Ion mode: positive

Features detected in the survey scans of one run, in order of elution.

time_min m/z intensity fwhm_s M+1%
15.18 539.539 4.2e1 8 -
15.18 553.544 3.6e1 10 -
15.18 515.350 3.5e1 5 -
15.18 575.530 2.5e1 9 -
15.18 500.518 2.2e1 5 -
15.18 185.991 1.4e1 5 -
15.19 620.614 6.0e1 7 -
15.19 138.979 4.7e1 29 -
15.19 484.488 3.9e1 10 -
15.19 644.597 3.8e1 8 -
15.19 284.914 2.7e1 5 -
15.19 241.890 2.3e1 3 -
15.19 689.684 2.1e1 6 -
15.19 569.587 2.0e1 6 -
15.19 718.731 1.6e1 3 -
15.19 128.955 1.2e1 4 -
15.19 599.628 1.2e1 3 -
15.20 494.468 5.7e1 37 -
15.20 525.516 3.4e1 10 -
15.20 555.569 3.1e1 11 -
15.20 110.018 3.1e1 19 -
15.20 490.439 2.1e1 4 -
15.20 137.967 1.9e1 3 -
15.20 302.897 1.6e1 5 -
15.20 101.966 1.6e1 27 -
15.20 464.425 1.5e1 5 -
15.20 630.606 4.7e1 7 -
15.20 468.451 3.5e1 4 -
15.20 666.674 3.0e1 4 -
15.20 619.597 3.0e1 10 -
15.20 507.275 2.3e1 3 -
15.20 541.541 2.2e1 5 -
15.21 496.487 7.0e1 13 -
15.21 498.500 5.7e1 20 -
15.21 506.473 5.5e1 5 -
15.21 614.566 3.4e1 7 -
15.21 103.957 2.6e1 16 -
15.22 606.595 6.4e1 7 -
15.22 526.525 6.3e1 6 -
15.22 145.956 6.2e1 17 -
15.22 560.521 5.6e1 3 -
15.22 634.624 5.5e1 9 -
15.22 662.654 4.5e1 4 -
15.22 515.358 3.6e1 4 -
15.22 110.020 3.0e1 7 -
15.22 456.445 2.3e1 4 -
15.22 457.347 2.2e1 3 -
15.23 606.588 6.9e1 4 -
15.23 574.528 5.9e1 13 -
15.23 672.640 3.6e1 8 -
15.23 470.467 3.1e1 7 -
15.23 704.691 2.5e1 3 -
15.23 673.652 2.2e1 3 -
15.23 167.988 2.0e1 3 -
15.23 510.391 2.0e1 3 -
15.23 730.708 1.7e1 4 -
15.23 716.705 1.5e1 3 -
15.24 594.594 7.0e1 9 -
15.24 243.884 6.9e1 4 -
15.24 551.530 4.3e1 7 -
15.24 572.519 4.3e1 8 48
15.24 579.560 3.3e1 3 -
15.24 712.671 1.9e1 7 -
15.24 629.562 1.6e1 5 -
15.24 488.427 1.4e1 5 -
15.25 574.536 6.1e1 7 -
15.25 650.643 4.6e1 9 -
15.25 532.484 4.4e1 4 -
15.25 369.291 4.0e1 7 -
15.25 523.500 3.8e1 6 -
15.25 138.975 3.7e1 6 -
15.25 598.533 3.5e1 4 -
15.25 658.620 3.3e1 5 -
15.25 690.690 3.2e1 3 -
15.25 591.566 3.1e1 7 -
15.25 603.572 2.9e1 9 -
15.25 481.457 2.0e1 7 -
15.26 144.982 6.7e1 29 -
15.26 648.636 6.1e1 6 -
15.26 645.588 3.1e1 5 -
15.26 511.506 2.7e1 4 -
15.26 639.657 2.4e1 5 -
15.26 137.963 2.2e1 6 -
15.26 706.680 1.6e1 5 -
15.26 149.950 1.4e1 7 -
15.26 518.467 4.1e1 19 -
15.26 595.594 3.9e1 7 -
15.26 586.529 3.8e1 10 -
15.26 544.481 3.4e1 6 -
15.26 284.909 2.8e1 3 -
15.26 478.444 2.7e1 7 -
15.26 533.476 2.5e1 6 -
15.26 113.962 1.7e1 5 -
15.26 718.720 1.5e1 6 -
15.26 476.430 1.4e1 5 -
15.26 714.673 1.1e1 3 -
15.27 471.323 4.8e1 7 -
15.27 535.500 4.0e1 13 -
15.27 591.558 3.5e1 3 -
15.27 631.585 2.2e1 4 -
15.27 422.359 2.1e1 4 -
15.27 469.456 1.7e1 5 -
15.27 457.335 1.4e1 4 -
15.28 243.883 5.9e1 7 -
15.28 638.655 4.7e1 5 -
15.28 565.552 4.5e1 8 -
15.28 656.620 3.0e1 20 -
15.29 622.622 6.5e1 8 -
15.29 636.629 5.5e1 3 -
15.29 494.462 5.4e1 7 -
15.29 649.641 4.1e1 10 -
15.29 642.598 3.8e1 5 -
15.29 146.981 3.8e1 14 -
15.29 505.261 3.2e1 3 -
15.29 612.646 3.0e1 4 -
15.29 584.510 2.3e1 3 -
15.29 507.469 2.0e1 3 -
15.29 286.914 1.4e1 9 -
15.30 610.612 5.5e1 5 -
15.30 596.609 4.9e1 7 -
15.30 581.577 4.1e1 8 -
15.30 663.654 2.8e1 7 -
15.30 100.959 2.7e1 25 -
15.30 530.474 2.5e1 5 -
15.30 587.522 2.3e1 5 -
15.30 613.535 2.2e1 4 -
15.30 102.087 1.5e1 6 -
15.31 616.583 5.3e1 8 -
15.31 577.547 4.6e1 5 -
15.31 688.672 3.8e1 7 -
15.31 583.591 2.9e1 6 -
15.31 495.476 2.2e1 6 -
15.31 666.579 1.2e1 6 -
15.31 624.642 6.5e1 6 -
15.31 646.624 5.2e1 6 -
15.31 600.550 4.6e1 7 -
15.31 527.540 3.5e1 6 -
15.31 593.576 3.0e1 3 -
15.31 110.017 2.6e1 15 -
15.32 608.613 7.3e1 3 55
15.32 617.577 3.3e1 16 -
15.32 559.127 3.0e1 4 -
15.32 504.453 3.0e1 15 -
15.32 714.683 2.1e1 6 -
15.32 440.424 1.5e1 7 -
15.32 502.444 1.4e1 5 -
15.32 543.581 1.3e1 4 -
15.32 178.989 1.2e1 5 -
15.33 620.607 7.5e1 13 -
15.33 558.507 4.8e1 9 -
15.33 532.483 4.2e1 3 -
15.33 644.617 3.8e1 7 -
15.33 468.446 3.4e1 5 -
15.33 521.485 2.9e1 11 -
15.33 284.913 2.8e1 6 -
15.33 643.585 2.5e1 3 -
15.34 574.530 6.7e1 8 -
15.34 546.502 6.4e1 19 -
15.34 664.667 4.6e1 8 -
15.34 544.490 3.7e1 6 -
15.34 659.617 2.5e1 5 -
15.34 226.954 2.1e1 7 -
15.34 673.622 1.9e1 4 -
15.34 428.301 1.5e1 3 -
15.35 567.568 4.2e1 3 -
15.35 614.558 3.9e1 10 -
15.35 661.646 3.0e1 10 -
15.35 493.457 1.8e1 7 -
15.35 167.989 1.7e1 9 -
15.35 183.968 1.5e1 5 -
15.36 482.468 5.6e1 11 -
15.36 223.986 5.5e1 6 -
15.36 704.706 3.1e1 5 -
15.36 478.435 2.9e1 5 -
15.36 245.884 2.6e1 13 -
15.36 453.792 2.4e1 10 -
15.36 684.635 2.1e1 5 -
15.36 124.965 1.5e1 12 -
15.36 306.892 1.2e1 4 -
15.36 186.140 1.1e1 4 -
15.37 590.561 7.0e1 18 -
15.37 512.511 5.9e1 8 -
15.37 619.602 4.0e1 10 -
15.37 675.654 2.7e1 11 -
15.37 692.697 2.6e1 6 -
15.37 485.486 1.9e1 3 -
15.37 701.667 1.6e1 7 -
15.37 604.576 7.2e1 11 -
15.37 560.517 6.2e1 10 -
15.37 532.492 5.0e1 7 -
15.37 628.577 4.8e1 3 -
15.37 712.675 2.2e1 4 -
15.37 710.677 2.2e1 5 -
15.37 443.331 1.7e1 5 -
15.37 102.506 1.5e1 11 -
15.37 101.962 1.5e1 3 -
15.38 596.603 6.0e1 7 -
15.38 498.510 4.9e1 4 -
15.38 686.652 4.3e1 5 -
15.38 621.610 3.9e1 8 -
15.38 492.456 3.9e1 20 -
15.38 137.965 2.7e1 6 -
15.39 565.557 5.3e1 5 -
15.39 593.581 4.2e1 4 -
15.39 556.567 3.6e1 7 -
15.39 507.275 2.8e1 10 -
15.39 631.585 2.8e1 5 -
15.39 726.695 2.4e1 5 -
15.39 456.459 2.3e1 11 -
15.39 302.900 1.2e1 5 -
15.40 565.544 4.9e1 9 -
15.40 672.652 4.1e1 6 -
15.40 635.632 3.9e1 7 -
15.40 698.650 2.7e1 6 -
15.40 716.693 2.5e1 7 -
15.40 612.537 2.4e1 6 -
15.40 687.670 2.2e1 6 -
15.40 499.504 2.2e1 10 -
15.40 105.958 1.2e1 5 -
15.41 638.642 5.3e1 7 -
15.41 642.597 3.7e1 4 -
15.41 696.638 2.1e1 6 -
15.41 728.702 2.1e1 8 -
15.41 452.425 1.7e1 3 -
15.41 693.710 1.5e1 5 -
15.41 224.984 1.3e1 6 -
15.42 506.471 6.4e1 13 -
15.42 494.466 5.7e1 9 -
15.42 243.890 5.0e1 3 -
15.42 497.492 3.0e1 5 -
15.42 103.955 2.3e1 6 -
15.42 113.963 1.7e1 5 -
15.42 430.438 1.2e1 3 -
15.42 639.555 1.2e1 5 -
15.42 577.553 5.2e1 8 -
15.42 589.554 4.5e1 13 -
15.42 575.523 3.6e1 8 -
15.42 690.679 3.4e1 4 -
15.42 146.984 3.3e1 6 -
15.42 629.582 3.0e1 4 -
15.42 587.527 2.8e1 6 -
15.42 533.473 2.7e1 3 -
15.42 583.599 2.6e1 9 -
15.42 103.959 2.1e1 7 -
15.42 669.610 1.7e1 5 -
15.43 622.627 7.0e1 3 -
15.43 618.594 6.5e1 8 -
15.43 602.564 6.3e1 12 50
15.43 532.483 5.8e1 17 -
15.43 383.282 5.5e1 6 -
15.43 644.605 5.1e1 4 -
15.43 453.792 2.1e1 5 -
15.43 689.656 1.8e1 5 -
15.44 526.535 7.3e1 7 -
15.44 664.657 5.3e1 3 -
15.44 649.644 3.8e1 10 -
15.44 507.461 2.5e1 9 -
15.44 657.607 2.2e1 3 -
15.45 574.537 6.9e1 3 60
15.45 551.539 6.0e1 17 -
15.45 579.571 5.0e1 4 -
15.45 630.591 4.8e1 10 57
15.45 581.574 4.1e1 4 -
15.45 470.477 3.3e1 12 -
15.45 505.245 2.9e1 6 -
15.45 569.580 2.5e1 4 -
15.45 673.645 2.1e1 6 -
15.45 464.419 1.9e1 5 -
15.45 442.438 1.7e1 3 -
15.45 627.567 1.7e1 5 -
15.45 301.140 1.7e1 3 -
15.46 243.883 4.5e1 7 -
15.46 595.589 4.2e1 3 -
15.46 541.548 4.0e1 6 -
15.46 146.980 3.2e1 2 -
15.46 427.309 2.6e1 7 -
15.46 655.596 1.8e1 4 -
15.46 715.686 1.4e1 6 -
15.46 113.517 1.3e1 5 -
15.47 482.476 5.0e1 4 -
15.47 468.453 3.5e1 6 -
15.47 530.471 3.3e1 5 -
15.47 369.296 2.9e1 9 -
15.47 547.503 2.8e1 8 -
15.47 584.602 2.8e1 5 -
15.47 585.516 1.9e1 4 -
15.47 742.721 1.8e1 6 -
15.47 479.436 1.7e1 5 -
15.48 525.517 5.4e1 14 -
15.48 535.501 4.4e1 10 -
15.48 642.602 3.9e1 3 -
15.48 569.570 3.3e1 11 -
15.48 559.496 2.2e1 4 -
15.48 393.296 1.6e1 4 -
15.48 156.993 1.6e1 4 -
15.48 602.558 7.2e1 6 -
15.48 632.614 6.8e1 5 -
15.48 662.650 6.0e1 8 -
15.48 672.636 4.8e1 7 -
15.48 514.533 3.0e1 10 -
15.48 114.016 2.5e1 17 -
15.48 427.294 2.4e1 4 -
15.48 706.704 2.0e1 3 -
15.48 454.432 2.0e1 7 -
15.49 518.464 4.4e1 10 -
15.49 483.467 2.6e1 5 -
15.49 700.669 2.6e1 9 -
15.49 306.896 1.8e1 4 -
15.49 113.968 1.5e1 8 -
15.49 705.707 1.4e1 3 -
15.49 442.853 1.4e1 3 -
15.50 223.988 5.7e1 10 -
15.50 563.531 4.9e1 7 -
15.50 484.484 4.4e1 6 -
15.50 595.599 3.9e1 4 -
15.50 558.512 3.7e1 4 -
15.50 497.484 3.4e1 5 -
15.50 659.614 2.8e1 4 -
15.50 677.655 2.6e1 3 -
15.50 707.707 1.9e1 7 -
15.50 313.911 1.6e1 5 -
15.51 480.453 4.5e1 25 34
15.51 656.606 3.6e1 4 -
15.51 643.590 3.0e1 8 -
15.51 476.428 1.2e1 7 -
15.51 339.247 1.1e1 5 -
15.52 624.640 6.5e1 6 -
15.52 482.471 5.7e1 5 -
15.52 617.583 4.3e1 9 -
15.52 619.605 3.7e1 7 -
15.52 226.953 3.2e1 4 -
15.52 718.701 2.7e1 5 -
15.53 674.657 5.3e1 17 -
15.53 506.468 4.9e1 8 -
15.53 513.517 3.3e1 10 -
15.53 533.486 2.7e1 3 -
15.53 495.463 2.2e1 5 -
15.53 728.687 2.3e1 3 -
15.54 614.568 5.3e1 5 -
15.54 577.549 5.1e1 3 -
15.54 186.980 4.9e1 7 -
15.54 609.613 4.9e1 6 -
15.54 664.669 4.8e1 6 -
15.54 603.558 3.6e1 6 -
15.54 597.613 3.3e1 8 -
15.54 472.485 2.3e1 7 -
15.54 529.540 1.6e1 4 -
15.55 546.499 6.9e1 24 -
15.55 666.668 5.3e1 11 -
15.55 605.578 4.2e1 7 -
15.55 457.331 2.8e1 3 -
15.55 730.710 1.8e1 5 -
15.55 124.964 1.1e1 9 -
15.55 113.514 1.1e1 5 -
15.56 660.646 5.4e1 9 -
15.56 555.563 5.0e1 12 -
15.56 142.990 3.0e1 24 -
15.56 718.723 2.1e1 3 -
15.57 511.506 3.9e1 14 -
15.57 514.528 3.0e1 3 -
15.58 581.574 4.9e1 4 -
15.58 702.683 3.9e1 6 -
15.58 690.692 3.7e1 4 -
15.58 509.493 2.8e1 3 -
15.58 545.492 2.7e1 5 -
15.58 101.013 2.7e1 4 -
15.58 478.440 2.0e1 4 -
15.58 442.428 1.6e1 4 -
15.59 628.578 4.5e1 12 -
15.59 640.606 4.0e1 6 -
15.59 663.653 3.9e1 5 -
15.59 527.537 3.7e1 10 -
15.59 505.258 2.4e1 4 -
15.59 453.788 2.0e1 6 -
15.59 313.240 1.8e1 4 -
15.59 602.567 7.4e1 7 -
15.59 484.490 4.4e1 4 -
15.59 243.886 3.6e1 7 -
15.59 699.635 1.7e1 4 -
15.60 498.504 6.7e1 14 -
15.60 484.481 4.9e1 5 -
15.60 549.516 4.9e1 23 -
15.60 742.714 2.1e1 5 -
15.60 101.965 1.7e1 6 -
15.60 729.714 1.1e1 4 -
15.61 650.649 7.6e1 11 -
15.61 496.489 7.0e1 16 -
15.61 635.630 4.9e1 11 -
15.61 678.684 4.5e1 16 -
15.61 587.530 3.6e1 3 -
15.61 493.458 1.9e1 6 -
15.62 575.526 4.5e1 13 -
15.63 662.649 7.1e1 6 -
15.63 520.486 6.5e1 11 -
15.63 676.670 5.8e1 16 -
15.63 624.631 5.6e1 4 -
15.63 621.617 5.4e1 6 -
15.63 619.595 4.9e1 6 -
15.63 556.576 4.3e1 7 -
15.63 639.658 4.1e1 10 -
